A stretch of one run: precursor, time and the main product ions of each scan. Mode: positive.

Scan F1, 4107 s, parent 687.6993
323.3279,5 337.3516,6 351.3633,7 365.3442,6 379.4081,7 393.4115,6 407.4035,8 421.4734,8 431.2858,8 432.1436,7 435.4448,10 449.4768,9 463.5025,10 477.4724,9 491.4890,8 505.5742,11 519.6174,9 533.6154,8 547.5892,10 554.7516,10 555.7714,18 556.7233,10 561.6773,8 571.7638,4 575.6743,5 585.7726,4 589.6846,6 603.7292,9 617.7247,6 627.7357,5 629.7722,6 631.7296,5 651.8430,11 668.8180,5 669.7897,100 670.6166,6

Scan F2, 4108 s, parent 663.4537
340.3855,15 341.3455,3 551.3896,16 607.4580,100 608.1616,5 644.8072,5 645.7443,7

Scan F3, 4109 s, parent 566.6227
267.2892,7 281.3237,21 282.3268,22 299.3311,7 300.3495,64 309.3537,22 310.3577,26 536.7302,7 547.6438,10 548.7161,100 549.6754,50

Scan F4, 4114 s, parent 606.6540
284.2985,71 284.9010,3 298.3454,2 300.3312,18 312.3451,5 326.3696,3 338.3111,2 340.3758,100 341.4109,2 350.4256,3 356.4267,16 368.4449,2 588.7288,14 589.7476,6

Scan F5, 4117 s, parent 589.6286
123.1391,3 137.0974,4 151.1245,8 179.2052,3 193.1996,9 207.1368,4 221.2707,2 253.2242,3 267.2728,4 277.3338,2 281.3518,4 295.3694,6 309.3779,6 321.3908,2 323.3636,5 333.4008,2 337.3696,8 351.4110,13 379.4103,12 393.4622,10 407.4942,9 421.4671,11 435.5164,13 445.6560,4 477.5492,13 487.6782,5 501.6664,3 519.7393,9 529.4558,3 533.6899,8 543.7670,5 545.8228,2 553.7166,5 557.5714,3 571.6615,100 572.6505,9

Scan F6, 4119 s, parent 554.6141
296.3315,22 297.3349,31 298.3381,5 300.3262,3 301.3297,3 535.6012,15 536.6049,6 554.6147,100

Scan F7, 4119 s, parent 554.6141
535.8633,100 536.8509,6

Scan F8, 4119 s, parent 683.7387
132.1384,19 133.1417,3 552.6083,20 553.6112,100

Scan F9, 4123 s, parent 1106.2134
296.3317,3 297.3354,2 552.6081,50 553.6111,100 554.6144,48

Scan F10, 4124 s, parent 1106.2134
552.7522,51 553.7568,100 554.7150,51 555.4283,2

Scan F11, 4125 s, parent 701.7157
267.1975,5 281.2560,5 295.3338,6 309.3560,7 323.3159,8 337.2930,7 351.3325,8 365.4157,8 379.4016,8 393.4011,9 407.4264,8 421.3633,7 435.4748,7 449.5457,7 477.5412,6 491.5781,7 505.5569,6 519.5879,7 533.5820,4 547.6165,6 561.7301,6 575.7606,5 585.6706,4 603.6973,4 613.6732,6 617.7135,6 627.7859,5 631.7408,5 641.7982,7 643.7670,8 645.7626,5 655.8743,6 665.7903,12 683.0201,9 683.8069,100 684.7198,7

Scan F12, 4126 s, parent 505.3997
109.0941,3 123.0456,5 125.1355,5 137.1118,3 151.1591,6 165.1819,4 227.2891,4 235.1961,4 253.0918,6 265.3341,3 281.2818,27 282.1637,4 283.1272,4 295.3301,3 309.3851,9 345.0934,5 347.3864,4 351.3355,5 363.3261,5 379.4114,3 411.3826,4 417.1031,5 429.4186,3 431.4272,6 433.3460,6 445.4630,9 447.2834,15 449.4670,3 463.5128,4 469.4640,5 471.3230,3 473.4181,4 477.4371,5 487.5186,100 488.3335,23 497.1995,8

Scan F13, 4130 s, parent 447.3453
85.1043,14 99.0762,13 141.0966,74 149.0473,6 289.2273,100 307.2087,34 431.1759,15

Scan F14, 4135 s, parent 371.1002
352.4273,7 353.3854,5 355.0838,100

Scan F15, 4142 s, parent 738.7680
193.1504,5 378.3412,15 439.4823,6 468.4819,5 521.5838,12 579.7662,5 597.7727,5 598.6199,5 606.9366,8 607.7178,37 608.5472,7 612.5875,7 614.1758,11 620.5011,5 631.7256,9 647.9955,5 650.6674,14 651.4719,5 652.7780,7 655.9655,8 663.4302,5 673.9110,10 675.7938,11 678.5726,11 680.8309,19 681.7775,5 682.8102,10 685.8256,16 692.9199,8 702.2600,6 703.6908,36 706.6948,10 710.8593,6 720.7649,100 721.8289,44 722.7567,5

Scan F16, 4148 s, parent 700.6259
427.4027,2 537.7224,5 551.6077,3 553.7037,4 554.8085,5 555.7858,4 567.8101,6 568.7962,12 569.7655,11 572.6468,5 602.7838,2 640.1918,3 640.9581,2 641.8299,3 642.8207,6 643.8176,2 658.7880,2 664.9207,2 665.7894,3 668.9857,2 671.7556,2 681.8683,17 682.8376,51 683.7039,100

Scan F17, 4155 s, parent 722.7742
534.8733,2 591.6253,2 643.8124,2 647.8193,8 661.8242,3 662.7166,5 663.5729,5 664.7255,4 665.7783,2 667.7949,2 669.8406,14 687.0297,4 687.8506,44 703.9465,8 704.9382,51 705.7881,100 706.5962,6

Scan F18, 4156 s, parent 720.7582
95.0856,4 97.1012,4 109.1011,4 111.1173,3 123.1172,3 125.1325,2 184.0731,100 268.2996,2 407.2061,2 579.5316,2 702.7505,9

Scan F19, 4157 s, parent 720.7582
184.0480,5 227.1975,4 241.2551,3 255.2216,3 283.2761,4 297.2166,5 311.2844,6 325.3214,5 339.3309,5 353.3530,4 367.4417,3 395.4609,4 409.4364,4 423.4704,4 437.4997,4 465.4961,5 479.3837,3 493.5506,3 521.5931,3 535.6034,4 563.6532,2 577.5552,3 579.6526,6 647.7308,2 660.7927,4 661.9502,3 662.9451,4 667.9053,3 674.8524,3 684.7129,5 685.8427,30 688.9016,3 702.0317,11 703.0062,60 703.8403,100 704.5063,4

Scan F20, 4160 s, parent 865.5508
340.1552,10 490.0487,2 491.5715,100 805.8153,3 806.8656,6 847.0311,4 847.9401,13 848.7384,11

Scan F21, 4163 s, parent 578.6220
298.3484,15 559.7318,9 560.7410,100 561.6865,86

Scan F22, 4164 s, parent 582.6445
563.9426,100 564.9719,5

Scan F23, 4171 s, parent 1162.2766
268.2998,5 269.3028,3 296.3312,8 297.3348,5 324.3625,7 325.3659,6 352.3938,3 353.3969,4 562.6282,3 563.6315,6 564.6346,3 580.6393,49 581.6422,100 582.6456,49

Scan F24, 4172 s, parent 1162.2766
580.8938,54 581.7729,100 582.6816,49

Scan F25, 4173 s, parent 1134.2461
296.3315,4 297.3346,4 552.6078,50 553.6113,96 554.6144,45 580.6393,47 581.6425,100 582.6459,54

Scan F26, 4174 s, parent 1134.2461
552.7490,46 553.7404,86 554.7106,42 555.4322,2 580.8068,48 581.7660,100 582.7573,53

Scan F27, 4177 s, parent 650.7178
139.1190,2 153.1171,4 295.3270,17 300.3671,4 310.3778,15 323.3543,19 356.4214,6 398.4187,4 631.8664,4 632.8864,24 633.7751,100

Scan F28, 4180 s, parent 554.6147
296.3317,20 297.3351,29 298.3384,4 300.3263,3 301.3299,3 535.6016,14 536.6053,5 554.6151,100

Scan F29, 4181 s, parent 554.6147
535.8533,100 536.9012,5

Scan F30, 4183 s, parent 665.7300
171.1528,10 227.2084,12 245.2447,7 301.3439,5 552.4702,6 553.4385,11 576.8834,2 591.4845,4 594.7883,2 605.6945,4 607.6220,6 608.6375,27 609.5137,100 610.4651,4 619.7303,4 629.9287,4 630.6548,22 631.6127,3 633.7695,2 647.0300,17 647.8130,43 648.7203,40

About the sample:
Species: Homo sapiens
MS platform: LTQ Orbitrap Velos
Study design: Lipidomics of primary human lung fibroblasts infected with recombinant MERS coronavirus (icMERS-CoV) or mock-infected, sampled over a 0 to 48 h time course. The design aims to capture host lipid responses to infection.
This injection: material: primary lung fibroblasts; time: 12 h; treatment: mock infection (control); method: lipidomics LC-MS/MS, HSST3 column, positive mode
Data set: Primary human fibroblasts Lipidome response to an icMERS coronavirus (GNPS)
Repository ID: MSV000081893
